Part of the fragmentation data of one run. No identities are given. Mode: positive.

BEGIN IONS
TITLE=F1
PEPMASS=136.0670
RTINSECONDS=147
65.016 3
67.031 5
92.027 16
94.043 6
109.054 3
119.040 100
136.067 32
END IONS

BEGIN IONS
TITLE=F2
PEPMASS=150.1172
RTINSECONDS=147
45.035 4
65.015 4
67.030 4
70.067 16
88.080 4
92.027 28
94.043 6
109.054 5
119.040 100
136.066 30
END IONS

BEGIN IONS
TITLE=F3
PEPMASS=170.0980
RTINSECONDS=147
56.051 5
81.048 3
82.056 5
83.062 58
93.046 29
110.075 100
111.057 2
143.065 2
END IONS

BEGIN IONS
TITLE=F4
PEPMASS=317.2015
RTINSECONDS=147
83.062 23
87.028 23
97.015 31
110.075 43
132.016 23
147.085 61
196.173 100
237.144 23
254.163 85
272.179 39
END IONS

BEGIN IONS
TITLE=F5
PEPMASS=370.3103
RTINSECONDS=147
57.033 5
60.081 10
81.075 5
85.029 100
97.101 7
103.043 5
109.101 5
162.952 12
222.033 7
370.312 24
END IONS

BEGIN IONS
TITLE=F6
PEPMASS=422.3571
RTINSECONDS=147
45.015 5
60.083 9
86.097 14
125.005 30
136.066 9
184.081 14
362.773 9
370.310 9
371.779 9
422.357 100
END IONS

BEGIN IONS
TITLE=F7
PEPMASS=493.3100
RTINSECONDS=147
43.980 20
56.970 20
120.081 20
136.066 60
138.025 40
155.016 60
339.310 100
422.349 60
475.292 40
493.316 40
END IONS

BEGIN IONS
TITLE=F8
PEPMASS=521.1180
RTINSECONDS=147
136.066 100
END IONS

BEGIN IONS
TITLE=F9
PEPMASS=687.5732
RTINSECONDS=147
73.040 3
82.951 3
104.113 3
136.066 20
184.077 100
246.049 3
432.103 3
467.293 3
669.545 6
687.578 18
END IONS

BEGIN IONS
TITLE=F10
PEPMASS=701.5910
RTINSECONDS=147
184.081 100
701.589 15
END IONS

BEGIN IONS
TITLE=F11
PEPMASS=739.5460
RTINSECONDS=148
184.081 100
503.311 4
680.473 12
683.578 3
701.585 33
739.541 26
END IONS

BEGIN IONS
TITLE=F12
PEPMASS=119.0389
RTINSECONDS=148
40.019 7
41.046 7
42.039 7
51.018 7
59.051 14
65.017 100
67.030 14
77.017 21
92.030 28
119.038 35
END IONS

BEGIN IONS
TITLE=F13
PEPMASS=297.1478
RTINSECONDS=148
81.048 25
120.083 62
122.067 25
123.086 100
124.091 50
136.064 62
144.050 25
174.010 50
203.121 25
238.110 62
END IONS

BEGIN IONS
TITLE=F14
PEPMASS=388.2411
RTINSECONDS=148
71.084 31
95.088 20
101.062 20
111.047 31
129.055 75
147.069 31
155.031 20
210.190 100
268.173 41
354.203 31
END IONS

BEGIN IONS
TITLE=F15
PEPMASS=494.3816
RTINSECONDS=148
44.049 29
104.111 9
125.002 9
136.067 18
155.017 9
322.367 100
340.370 30
370.835 9
476.368 22
494.378 96
END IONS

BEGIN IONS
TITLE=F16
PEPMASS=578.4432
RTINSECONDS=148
104.111 21
120.936 21
136.064 21
184.081 100
322.369 21
340.370 43
494.394 43
515.568 21
560.431 21
578.436 73
END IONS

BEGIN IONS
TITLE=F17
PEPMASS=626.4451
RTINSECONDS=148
86.098 27
104.110 41
109.108 14
136.062 27
143.076 14
184.079 81
409.338 27
578.439 27
608.424 41
626.446 100
END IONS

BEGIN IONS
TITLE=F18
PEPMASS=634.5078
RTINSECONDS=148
58.069 5
104.113 31
105.114 5
136.064 8
184.079 55
320.142 5
373.405 5
453.402 5
616.493 13
634.502 100
END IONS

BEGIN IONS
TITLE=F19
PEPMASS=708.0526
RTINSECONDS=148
86.102 4
184.079 100
185.082 5
186.079 4
311.000 4
678.542 5
679.015 5
689.588 22
708.059 19
END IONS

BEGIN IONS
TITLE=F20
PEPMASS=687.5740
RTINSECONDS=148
66.047 2
184.079 100
225.890 2
226.279 2
669.570 2
687.574 13
END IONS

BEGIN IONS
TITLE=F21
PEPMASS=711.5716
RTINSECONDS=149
86.102 3
146.989 2
184.079 3
279.268 2
475.277 2
484.813 2
528.501 5
652.491 40
697.541 4
711.567 100
END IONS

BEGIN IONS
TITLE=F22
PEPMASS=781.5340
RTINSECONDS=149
86.098 10
184.077 36
262.059 42
640.570 14
652.505 24
664.496 19
697.538 14
711.575 58
722.530 19
723.561 100
END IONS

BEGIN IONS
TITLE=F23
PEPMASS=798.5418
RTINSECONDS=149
136.064 100
184.081 9
663.489 6
697.567 13
713.529 11
723.561 10
724.582 6
739.484 8
740.554 13
781.581 6
END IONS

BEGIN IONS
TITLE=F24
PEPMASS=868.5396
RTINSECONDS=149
104.110 16
117.880 16
136.070 16
697.567 24
698.566 24
723.599 32
725.589 100
783.543 40
798.571 32
868.539 55
END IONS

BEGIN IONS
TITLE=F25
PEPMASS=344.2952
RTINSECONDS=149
43.913 5
79.043 9
85.031 100
98.988 14
107.063 9
123.094 9
136.072 9
263.999 9
327.082 9
344.291 14
END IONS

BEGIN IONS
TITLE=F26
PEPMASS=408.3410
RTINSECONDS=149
60.083 12
71.088 2
85.028 2
86.098 56
98.983 2
125.004 41
136.067 5
166.068 5
184.079 42
408.341 100
END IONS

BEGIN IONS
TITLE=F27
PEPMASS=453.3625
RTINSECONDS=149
60.082 15
86.101 15
125.004 29
136.064 48
137.072 22
184.089 15
209.166 15
322.261 29
408.346 76
435.355 100
END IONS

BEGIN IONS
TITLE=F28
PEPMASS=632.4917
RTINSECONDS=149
59.052 4
87.081 4
104.110 34
111.932 4
136.062 13
184.077 18
435.355 9
453.345 9
614.471 9
632.500 100
END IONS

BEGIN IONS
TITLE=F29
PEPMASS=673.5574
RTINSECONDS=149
86.099 4
104.108 3
184.079 100
632.514 3
END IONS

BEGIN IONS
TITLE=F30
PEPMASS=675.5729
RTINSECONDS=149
184.079 100
675.573 8
END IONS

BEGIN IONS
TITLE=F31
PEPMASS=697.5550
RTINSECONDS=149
86.098 2
184.079 60
514.483 8
638.487 39
657.562 2
675.573 17
697.553 100
END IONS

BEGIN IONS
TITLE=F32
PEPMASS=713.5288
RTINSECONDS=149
86.097 5
162.961 9
475.286 4
503.314 3
514.477 5
530.451 8
638.473 26
654.456 44
697.556 54
713.529 100
END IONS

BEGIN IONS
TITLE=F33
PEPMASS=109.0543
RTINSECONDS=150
54.033 33
55.031 33
64.910 33
65.039 67
67.028 33
68.040 67
69.014 33
78.081 33
81.047 100
82.051 100
END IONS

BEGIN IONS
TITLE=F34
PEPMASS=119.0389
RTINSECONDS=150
40.019 11
42.034 15
53.998 11
59.053 15
65.014 84
67.032 19
77.015 19
78.010 7
92.028 100
119.038 46
END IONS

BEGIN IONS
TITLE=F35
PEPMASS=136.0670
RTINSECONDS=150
65.015 3
67.032 5
92.027 17
94.043 7
109.054 3
119.040 100
136.066 36
END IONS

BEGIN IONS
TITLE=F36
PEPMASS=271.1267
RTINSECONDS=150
65.014 2
67.030 4
92.027 17
94.043 5
109.054 4
119.038 100
136.066 68
END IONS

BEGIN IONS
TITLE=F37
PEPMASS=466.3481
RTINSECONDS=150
44.052 18
86.097 7
104.110 18
136.064 29
184.083 11
240.109 10
294.325 29
312.340 11
448.341 7
466.345 100
END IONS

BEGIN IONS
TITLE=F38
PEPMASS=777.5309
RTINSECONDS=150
104.108 10
184.085 13
288.016 7
294.325 13
397.480 7
466.358 16
503.311 7
683.556 7
698.559 7
777.528 100
END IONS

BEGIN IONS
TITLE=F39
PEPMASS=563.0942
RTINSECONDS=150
150.984 4
211.014 4
223.010 10
263.022 11
283.038 36
319.007 34
394.066 5
395.066 100
527.119 77
545.123 6
END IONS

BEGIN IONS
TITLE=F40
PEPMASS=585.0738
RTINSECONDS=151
208.947 6
285.002 9
297.991 10
340.998 40
374.046 9
395.066 17
416.053 26
417.051 100
527.106 10
549.104 71
END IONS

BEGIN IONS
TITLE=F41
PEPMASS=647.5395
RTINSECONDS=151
86.100 3
104.108 3
184.081 100
647.535 12
END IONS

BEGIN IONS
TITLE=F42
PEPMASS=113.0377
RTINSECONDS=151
40.020 31
41.029 6
42.036 36
43.020 21
44.015 6
53.006 6
68.015 19
70.031 90
95.028 9
96.011 100
END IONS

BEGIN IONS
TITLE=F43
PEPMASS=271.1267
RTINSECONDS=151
136.066 100
END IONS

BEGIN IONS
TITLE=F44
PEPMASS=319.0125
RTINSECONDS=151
56.051 9
81.963 9
98.978 38
104.107 9
110.980 67
136.064 90
150.984 100
170.996 19
211.008 19
223.016 19
END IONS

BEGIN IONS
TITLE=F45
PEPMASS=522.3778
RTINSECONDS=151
136.067 4
184.079 100
480.358 6
522.380 6
END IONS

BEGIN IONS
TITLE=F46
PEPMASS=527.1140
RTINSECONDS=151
136.067 20
184.077 100
211.008 13
223.008 20
263.020 33
281.023 13
283.036 33
395.069 70
435.199 20
522.377 20
END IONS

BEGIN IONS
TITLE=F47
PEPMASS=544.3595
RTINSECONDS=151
86.099 21
104.113 4
136.067 4
146.983 37
184.077 43
339.308 18
361.289 4
436.957 4
485.280 100
544.359 62
END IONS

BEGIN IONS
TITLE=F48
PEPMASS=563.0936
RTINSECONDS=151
184.083 8
211.012 8
223.012 8
263.022 10
283.029 34
319.012 42
395.063 100
485.277 16
527.116 70
544.365 21
END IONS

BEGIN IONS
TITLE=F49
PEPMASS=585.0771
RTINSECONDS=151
96.928 7
284.997 11
319.009 11
340.995 33
374.046 11
395.060 18
416.050 26
417.051 100
527.119 18
549.094 84
END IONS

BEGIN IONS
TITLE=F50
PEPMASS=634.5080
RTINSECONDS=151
104.108 36
184.083 21
416.076 5
417.045 11
512.286 5
512.795 5
533.637 5
549.104 5
616.485 13
634.505 100
END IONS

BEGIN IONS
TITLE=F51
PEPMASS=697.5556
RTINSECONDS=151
86.099 3
416.916 1
514.486 9
634.512 1
638.480 36
697.556 100
END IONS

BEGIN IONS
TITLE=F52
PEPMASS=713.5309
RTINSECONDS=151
86.098 2
162.955 3
184.079 2
514.477 9
638.473 35
654.452 28
697.549 100
END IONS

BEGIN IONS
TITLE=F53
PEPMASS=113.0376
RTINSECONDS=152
40.019 39
42.036 19
43.019 23
44.016 7
53.004 17
68.017 14
70.031 100
95.029 8
96.010 75
113.036 14
END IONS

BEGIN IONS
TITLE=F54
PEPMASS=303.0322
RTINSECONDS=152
70.033 4
96.011 7
113.038 100
END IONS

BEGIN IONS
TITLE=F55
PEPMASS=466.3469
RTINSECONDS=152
44.051 14
104.110 28
181.026 8
184.077 8
240.109 10
294.328 24
312.335 10
428.389 10
448.335 8
466.343 100
END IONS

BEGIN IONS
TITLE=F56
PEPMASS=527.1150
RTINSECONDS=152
211.018 23
223.008 31
263.018 42
283.036 38
294.315 23
301.049 15
354.306 15
355.299 15
395.061 100
466.352 66
END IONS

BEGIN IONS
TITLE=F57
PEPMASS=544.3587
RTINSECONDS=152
71.079 4
86.098 9
146.986 50
184.079 87
339.303 27
361.292 8
395.075 4
485.281 100
526.358 4
544.363 71
END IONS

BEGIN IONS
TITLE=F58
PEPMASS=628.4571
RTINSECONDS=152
60.079 4
86.097 9
104.108 58
146.983 7
184.081 13
485.290 15
544.369 13
569.387 53
610.454 7
628.463 100
END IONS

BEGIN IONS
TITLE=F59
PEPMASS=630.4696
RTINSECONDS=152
86.102 10
104.108 100
184.076 40
264.065 20
336.985 20
569.390 40
571.400 30
572.385 20
612.473 20
628.453 93
END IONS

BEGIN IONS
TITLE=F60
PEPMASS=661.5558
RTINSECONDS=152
59.973 3
79.887 3
86.094 3
104.113 3
136.062 3
144.871 3
167.844 3
184.081 100
267.070 6
630.480 14
END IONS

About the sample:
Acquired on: ABI Sciex 6600 TripleTOF
Study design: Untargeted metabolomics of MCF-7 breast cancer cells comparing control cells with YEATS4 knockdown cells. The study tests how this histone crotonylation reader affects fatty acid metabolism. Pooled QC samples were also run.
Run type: pooled QC
This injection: treatment: quality control; material: Breast cancer cells; chromatography: Reversed phase; ACQUITY UPLC BEH Amide (100 x 2.1mm,1.7um); sample source: MCF-7 cell
Data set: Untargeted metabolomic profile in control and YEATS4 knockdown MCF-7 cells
